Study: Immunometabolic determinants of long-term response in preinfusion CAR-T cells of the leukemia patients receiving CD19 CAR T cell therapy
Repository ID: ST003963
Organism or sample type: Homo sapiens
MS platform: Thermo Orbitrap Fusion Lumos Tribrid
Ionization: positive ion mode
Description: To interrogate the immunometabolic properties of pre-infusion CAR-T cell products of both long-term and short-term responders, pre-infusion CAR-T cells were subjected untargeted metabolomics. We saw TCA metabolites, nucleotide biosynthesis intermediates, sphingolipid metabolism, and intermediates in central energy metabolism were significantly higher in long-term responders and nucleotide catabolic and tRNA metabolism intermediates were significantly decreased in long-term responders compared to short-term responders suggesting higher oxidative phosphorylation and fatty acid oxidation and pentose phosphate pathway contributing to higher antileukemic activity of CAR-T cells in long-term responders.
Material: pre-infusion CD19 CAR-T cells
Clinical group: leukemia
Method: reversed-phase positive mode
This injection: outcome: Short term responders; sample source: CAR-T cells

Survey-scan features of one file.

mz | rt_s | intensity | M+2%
131.1178 | 470 | 6.9e5 | -
140.0817 | 470 | 2.6e5 | -
144.9822 | 470 | 4.8e5 | -
282.2792 | 470 | 4.6e5 | -
300.2900 | 470 | 2.6e5 | -
122.0964 | 471 | 1.5e6 | -
378.2122 | 471 | 1.7e5 | -
421.3175 | 471 | 1.1e6 | -
437.1937 | 471 | 5.7e5 | -
434.3128 | 471 | 4.2e5 | -
419.3020 | 471 | 4.2e5 | -
768.5389 | 471 | 2.9e5 | -
110.0712 | 471 | 2.2e5 | -
119.0855 | 471 | 2.2e5 | -
292.2021 | 471 | 2.1e5 | -
432.2383 | 471 | 1.8e5 | -
381.2457 | 471 | 1.8e5 | -
407.3016 | 471 | 1.7e5 | -
111.0201 | 473 | 5.8e5 | -
264.1859 | 473 | 2.0e5 | -
116.0525 | 473 | 8.7e5 | -
304.3001 | 473 | 7.8e5 | -
178.2858 | 473 | 3.6e5 | -
321.3154 | 473 | 2.7e5 | -
179.1067 | 473 | 2.5e5 | -
331.0024 | 473 | 2.3e5 | -
255.1228 | 473 | 1.7e5 | -
311.1855 | 474 | 9.2e5 | 43
327.0084 | 474 | 8.8e5 | 91
237.1851 | 474 | 7.1e5 | -
255.1952 | 474 | 5.1e5 | -
333.1675 | 474 | 4.4e5 | -
209.1172 | 474 | 2.1e5 | -
124.0869 | 474 | 6.4e5 | -
362.2176 | 475 | 5.7e5 | -
269.2111 | 475 | 1.8e5 | -
124.0523 | 476 | 1.1e6 | -
256.2999 | 476 | 7.7e5 | -
122.0964 | 476 | 1.3e6 | -
113.9636 | 476 | 8.2e5 | -
418.2439 | 476 | 7.6e5 | -
401.2171 | 476 | 3.1e5 | -
423.1992 | 476 | 3.0e5 | -
126.1025 | 476 | 2.4e5 | -
453.1888 | 476 | 1.6e5 | -
118.0862 | 478 | 1.3e6 | -
215.1462 | 478 | 1.8e5 | -
123.0553 | 478 | 9.2e5 | -
139.9878 | 478 | 7.0e5 | -
113.9636 | 481 | 8.1e5 | -
283.1903 | 481 | 2.6e5 | -
122.0964 | 482 | 1.4e6 | -
285.0946 | 482 | 1.9e5 | -
123.0552 | 484 | 8.8e5 | -
297.2426 | 484 | 7.3e5 | -
337.2353 | 484 | 5.0e5 | -
325.1808 | 484 | 4.0e5 | -
146.9804 | 484 | 2.7e5 | -
385.3467 | 484 | 1.6e5 | -
331.1307 | 484 | 1.0e6 | -
458.2540 | 484 | 9.6e5 | -
404.2199 | 484 | 3.9e5 | -
107.0854 | 484 | 3.5e5 | -
823.3793 | 484 | 3.5e5 | -
378.2124 | 484 | 3.5e5 | -
279.2320 | 484 | 3.2e5 | -
425.1493 | 484 | 2.3e5 | -
816.5766 | 484 | 1.7e5 | -
446.2538 | 485 | 1.1e6 | -
397.2011 | 485 | 8.2e5 | -
846.4420 | 485 | 6.5e5 | -
295.1178 | 485 | 6.5e5 | -
118.0651 | 485 | 4.9e5 | -
851.3977 | 485 | 3.5e5 | -
483.2493 | 485 | 3.2e5 | -
727.3873 | 485 | 1.9e5 | -
202.0888 | 485 | 1.8e5 | -
330.3369 | 485 | 7.7e5 | -
178.2830 | 485 | 7.6e5 | -
111.0201 | 485 | 6.7e5 | -
123.0552 | 487 | 7.9e5 | -
139.9878 | 487 | 7.6e5 | -
272.2221 | 487 | 2.3e5 | -
226.1803 | 487 | 2.0e5 | -
235.1330 | 488 | 3.1e5 | -
250.1187 | 488 | 2.2e5 | -
295.1905 | 488 | 2.0e5 | -
285.1881 | 488 | 3.8e5 | -
197.1536 | 490 | 2.4e5 | -
118.0862 | 490 | 1.4e6 | -
122.0964 | 490 | 1.4e6 | -
123.0552 | 490 | 8.8e5 | -
628.1847 | 490 | 3.6e5 | -
267.2320 | 490 | 1.6e5 | -
113.9636 | 491 | 8.2e5 | -
378.2124 | 491 | 2.8e5 | -
383.1677 | 491 | 2.0e5 | -
371.3271 | 491 | 1.7e5 | -
355.0701 | 492 | 7.5e5 | -
684.2032 | 492 | 2.0e5 | -
307.1888 | 492 | 1.6e5 | -
124.0523 | 493 | 1.0e6 | -
139.9878 | 493 | 7.8e5 | -
256.2999 | 493 | 3.1e5 | -
172.1695 | 493 | 2.1e5 | -
776.5788 | 494 | 2.2e5 | -
522.3557 | 494 | 2.1e5 | -
774.5638 | 494 | 1.9e5 | -
402.3580 | 495 | 1.2e6 | -
628.1842 | 495 | 9.8e5 | -
611.1572 | 495 | 9.1e5 | -
332.3314 | 495 | 6.7e5 | -
633.1394 | 495 | 3.5e5 | -
124.0868 | 496 | 1.2e6 | -
227.2007 | 496 | 8.5e5 | -
140.0817 | 496 | 2.4e5 | -
191.1795 | 496 | 2.4e5 | -
195.1016 | 497 | 1.2e6 | -
251.1278 | 497 | 5.5e5 | -
270.3156 | 497 | 2.0e5 | -
432.2384 | 497 | 1.4e6 | -
119.0855 | 497 | 1.1e6 | -
400.3424 | 497 | 9.7e5 | -
123.0552 | 497 | 8.2e5 | -
627.5350 | 497 | 6.8e5 | -
460.2697 | 497 | 6.5e5 | -
167.0702 | 497 | 4.1e5 | -
473.2649 | 497 | 3.5e5 | -
135.0804 | 497 | 2.9e5 | -
611.6245 | 497 | 2.5e5 | -
193.1224 | 497 | 1.8e5 | -
432.2593 | 498 | 1.4e6 | -
453.1677 | 498 | 8.5e5 | -
281.1383 | 498 | 3.4e5 | -
851.3975 | 498 | 2.3e5 | -
395.2600 | 498 | 1.7e5 | -
149.0598 | 498 | 5.9e5 | -
259.2088 | 498 | 2.9e5 | -
502.2930 | 498 | 1.7e5 | -
135.1167 | 498 | 1.7e5 | -
295.2269 | 499 | 8.9e5 | -
141.9586 | 499 | 5.6e5 | -
337.1048 | 499 | 5.0e5 | -
335.2197 | 499 | 4.5e5 | -
613.6396 | 499 | 2.4e5 | -
376.3059 | 499 | 2.2e5 | -
508.3841 | 499 | 1.9e5 | -
378.2124 | 499 | 9.8e5 | -
603.5350 | 499 | 3.5e5 | -
420.3323 | 499 | 3.2e5 | -
288.2534 | 499 | 3.2e5 | -
727.6315 | 499 | 2.7e5 | -
791.5625 | 499 | 2.0e5 | -
736.4479 | 499 | 1.9e5 | -
186.1854 | 499 | 1.7e5 | -
353.2508 | 500 | 3.3e5 | -
464.3583 | 500 | 3.0e5 | -
349.1988 | 500 | 1.8e5 | -
355.2665 | 500 | 2.4e5 | -
170.0963 | 501 | 2.0e5 | -
904.5908 | 501 | 1.8e5 | -
124.0523 | 502 | 9.5e5 | -
426.3581 | 502 | 5.9e5 | -
178.2859 | 502 | 4.6e5 | -
149.9562 | 502 | 8.0e5 | -
144.9822 | 503 | 5.1e5 | -
178.2836 | 503 | 6.2e5 | -
112.0178 | 503 | 5.1e5 | -
471.7958 | 503 | 5.1e5 | -
510.8272 | 503 | 3.2e5 | -
392.2544 | 503 | 3.0e5 | -
115.9640 | 503 | 2.4e5 | -
341.2143 | 503 | 1.9e5 | -
275.8890 | 503 | 1.9e5 | -
489.8065 | 503 | 1.7e5 | -
490.8200 | 503 | 1.6e5 | -
111.0201 | 504 | 1.4e6 | -
139.9878 | 504 | 1.3e6 | -
186.9563 | 504 | 1.1e6 | -
113.9636 | 504 | 1.1e6 | -
124.0523 | 504 | 9.6e5 | -
141.9586 | 504 | 7.6e5 | -
169.9772 | 504 | 7.2e5 | -
154.9902 | 504 | 6.0e5 | -
453.7848 | 504 | 5.5e5 | -
184.9857 | 504 | 5.4e5 | -
535.8386 | 504 | 5.1e5 | -
128.9507 | 504 | 5.0e5 | -
141.9833 | 504 | 4.7e5 | -
137.9874 | 504 | 4.7e5 | -
100.5099 | 504 | 3.7e5 | -
570.7131 | 504 | 3.4e5 | -
199.9880 | 504 | 3.1e5 | -
176.9720 | 504 | 2.2e5 | -
466.8169 | 504 | 2.1e5 | -
236.9388 | 504 | 2.1e5 | -
130.9664 | 504 | 1.9e5 | -
301.8887 | 504 | 1.9e5 | -
258.8864 | 504 | 1.8e5 | -
111.9843 | 504 | 1.7e5 | -
182.9853 | 504 | 6.9e5 | -
408.7876 | 504 | 4.1e5 | -
110.0199 | 504 | 3.3e5 | -
306.8928 | 504 | 2.4e5 | -
186.9811 | 504 | 2.3e5 | -
335.2403 | 504 | 1.7e5 | -
802.6621 | 505 | 4.3e5 | -
342.3367 | 505 | 2.4e5 | -
354.2852 | 505 | 2.1e5 | -
800.6472 | 505 | 1.0e6 | -
612.6279 | 505 | 9.4e5 | -
326.3783 | 505 | 3.6e5 | -
572.4526 | 505 | 2.7e5 | -
367.2457 | 505 | 2.4e5 | -
614.6434 | 506 | 8.4e5 | -
790.5591 | 506 | 4.4e5 | -
327.2532 | 506 | 2.3e5 | -
799.6433 | 506 | 3.0e5 | -
358.3682 | 507 | 1.1e6 | -
181.1588 | 507 | 2.6e5 | -
453.1678 | 508 | 3.4e5 | -
432.2384 | 508 | 1.8e5 | -
368.3525 | 509 | 7.7e5 | -
295.2269 | 509 | 5.8e5 | -
628.5385 | 509 | 2.8e5 | -
200.2010 | 509 | 1.2e6 | -
124.0523 | 509 | 8.8e5 | -
223.0638 | 509 | 5.1e5 | -
270.3156 | 510 | 3.3e5 | -
493.3347 | 510 | 2.5e5 | -
111.0916 | 510 | 1.8e5 | -
178.2852 | 510 | 4.9e5 | -
293.1749 | 510 | 2.7e5 | -
605.5505 | 511 | 4.8e5 | -
139.9878 | 512 | 9.0e5 | -
526.2931 | 512 | 7.8e5 | -
618.3485 | 512 | 2.0e5 | -
111.0201 | 512 | 8.7e5 | -
219.1955 | 512 | 2.9e5 | -
241.2127 | 512 | 1.7e5 | -
369.1828 | 514 | 8.1e5 | -
386.2092 | 514 | 2.1e5 | -
646.4741 | 514 | 2.0e5 | -
313.1202 | 514 | 2.0e5 | -
325.2011 | 514 | 5.0e5 | -
360.3624 | 514 | 4.3e5 | -
123.0552 | 515 | 8.1e5 | -
602.4478 | 515 | 2.0e5 | -
502.2932 | 515 | 1.4e6 | -
525.3748 | 515 | 6.5e5 | -
430.3894 | 515 | 3.9e5 | -
558.4214 | 515 | 3.0e5 | -
361.2739 | 515 | 2.7e5 | -
748.5276 | 515 | 2.3e5 | -
546.3538 | 515 | 2.2e5 | -
776.5778 | 515 | 1.7e5 | -
298.3471 | 517 | 1.5e6 | -
514.3952 | 517 | 3.7e5 | -
428.3736 | 517 | 3.0e5 | -
606.5542 | 517 | 1.9e5 | -
139.9878 | 518 | 8.9e5 | -
470.3690 | 518 | 3.9e5 | -
124.0523 | 518 | 8.0e5 | -
426.3429 | 518 | 3.9e5 | -
822.6303 | 518 | 1.9e5 | -
327.0783 | 519 | 6.4e5 | -
382.3164 | 519 | 2.7e5 | -
642.6661 | 519 | 2.3e5 | -
365.2883 | 519 | 2.0e5 | -
124.0869 | 519 | 1.3e6 | -
355.2301 | 519 | 2.8e5 | -
321.2636 | 519 | 1.9e5 | -
312.3627 | 519 | 1.9e5 | -
223.1878 | 519 | 1.8e5 | -
429.2485 | 520 | 4.1e5 | -
446.2751 | 520 | 3.4e5 | -
111.0914 | 520 | 1.9e5 | -
644.6815 | 520 | 1.8e5 | -
277.2374 | 520 | 1.7e5 | -
124.0523 | 520 | 8.2e5 | -
178.2829 | 521 | 4.4e5 | -
603.4192 | 521 | 1.6e5 | -
528.3089 | 522 | 5.0e5 | -
111.0201 | 522 | 9.9e5 | -
297.2426 | 522 | 7.7e5 | -
178.2856 | 522 | 5.4e5 | -
279.2319 | 522 | 5.4e5 | -
110.0711 | 523 | 7.2e5 | -
113.0708 | 523 | 4.9e5 | -
311.2219 | 523 | 1.9e5 | -
544.3400 | 524 | 3.2e5 | -
559.3930 | 524 | 2.1e5 | -
241.2100 | 524 | 1.6e5 | -
197.1034 | 524 | 3.2e5 | -
165.9828 | 524 | 2.8e5 | -
130.0974 | 524 | 2.0e5 | -
202.0879 | 524 | 1.6e5 | -
112.0178 | 525 | 4.4e5 | -
158.9612 | 525 | 3.8e5 | -
122.0964 | 525 | 1.1e6 | -
139.9878 | 525 | 1.0e6 | -
169.9772 | 525 | 2.2e5 | -
111.0916 | 526 | 1.1e6 | -
122.0712 | 526 | 5.7e5 | -
200.2009 | 526 | 2.5e5 | -
515.3668 | 526 | 1.8e5 | -
282.2792 | 526 | 2.5e5 | -
399.1934 | 526 | 2.3e5 | -
123.0801 | 526 | 2.2e5 | -
152.1183 | 526 | 1.7e5 | -
178.2827 | 527 | 5.2e5 | -
493.3540 | 527 | 2.3e5 | -
554.2880 | 527 | 2.2e5 | -
154.0975 | 527 | 1.8e5 | -
458.4207 | 527 | 1.5e6 | -
140.0817 | 527 | 1.5e6 | -
110.0712 | 527 | 9.5e5 | -
113.0708 | 527 | 8.7e5 | -
179.0928 | 527 | 4.9e5 | -
267.1720 | 527 | 4.5e5 | -
137.0821 | 527 | 2.1e5 | -
161.0821 | 527 | 2.1e5 | -
126.1025 | 528 | 1.2e6 | -
128.1181 | 528 | 8.8e5 | -
153.1135 | 528 | 6.8e5 | -
112.0868 | 528 | 5.9e5 | -
163.0977 | 528 | 5.2e5 | -
138.1025 | 528 | 3.3e5 | -
165.1134 | 528 | 2.5e5 | -
471.3403 | 528 | 1.6e5 | -
140.1181 | 529 | 2.2e5 | -
130.1338 | 529 | 2.1e5 | -
114.1025 | 529 | 1.9e5 | -
169.1447 | 529 | 1.7e5 | -
235.1694 | 529 | 5.5e5 | -
449.3272 | 529 | 2.9e5 | -
632.3644 | 529 | 2.6e5 | -
525.1805 | 529 | 1.9e5 | -
367.2458 | 530 | 1.8e5 | -
204.1382 | 530 | 1.1e6 | -
746.6066 | 531 | 1.0e6 | -
811.6692 | 531 | 9.7e5 | -
830.7487 | 531 | 7.1e5 | -
754.5366 | 531 | 6.5e5 | -
787.6684 | 531 | 6.2e5 | 21
828.7335 | 531 | 5.8e5 | -
834.6001 | 531 | 5.6e5 | -
828.6108 | 531 | 5.5e5 | 16
800.5797 | 531 | 5.1e5 | -
776.5794 | 531 | 4.9e5 | -
801.6846 | 531 | 4.8e5 | -
792.5644 | 531 | 4.0e5 | -
800.7111 | 531 | 3.9e5 | -
750.5436 | 531 | 3.8e5 | -
675.5438 | 531 | 3.7e5 | -
826.5945 | 531 | 3.4e5 | -
184.0734 | 531 | 3.3e5 | -
772.5846 | 531 | 2.4e5 | -
796.6219 | 531 | 2.1e5 | -
852.6099 | 531 | 2.0e5 | -
718.5748 | 531 | 2.0e5 | -
504.3091 | 531 | 1.9e5 | -
721.5938 | 531 | 1.7e5 | -
827.7315 | 531 | 1.7e5 | -
689.5595 | 531 | 1.7e5 | -
810.6000 | 531 | 1.5e6 | -
812.6152 | 531 | 9.6e5 | -
724.5282 | 531 | 8.7e5 | 18
774.6009 | 531 | 8.7e5 | -
785.6536 | 531 | 6.6e5 | -
703.5751 | 531 | 5.8e5 | -
746.5695 | 531 | 5.5e5 | -
809.5866 | 531 | 5.0e5 | -
759.6376 | 531 | 4.3e5 | -
757.5559 | 531 | 3.8e5 | -
577.5193 | 531 | 2.7e5 | -
753.5888 | 532 | 2.7e5 | -
748.5388 | 532 | 2.7e5 | -
221.1173 | 532 | 2.0e5 | -
825.5813 | 532 | 1.6e5 | -
312.3627 | 532 | 8.2e5 | -
530.2882 | 532 | 5.7e5 | -
178.2826 | 532 | 4.7e5 | -
704.5178 | 532 | 2.6e5 | -
772.6221 | 532 | 2.1e5 | -
721.5576 | 532 | 1.8e5 | -
140.0817 | 534 | 9.2e5 | -
126.1025 | 535 | 1.0e6 | -
520.3398 | 535 | 2.0e5 | -
748.5279 | 535 | 1.8e5 | -
731.5432 | 535 | 1.6e5 | -
111.0201 | 536 | 9.5e5 | -
123.0802 | 536 | 4.1e5 | -
298.2743 | 536 | 3.4e5 | -
824.5777 | 536 | 2.9e5 | -
660.4898 | 536 | 2.7e5 | -
326.3783 | 536 | 2.6e5 | -
835.6655 | 536 | 1.8e5 | -
751.5469 | 536 | 1.6e5 | -
139.9878 | 536 | 9.1e5 | -
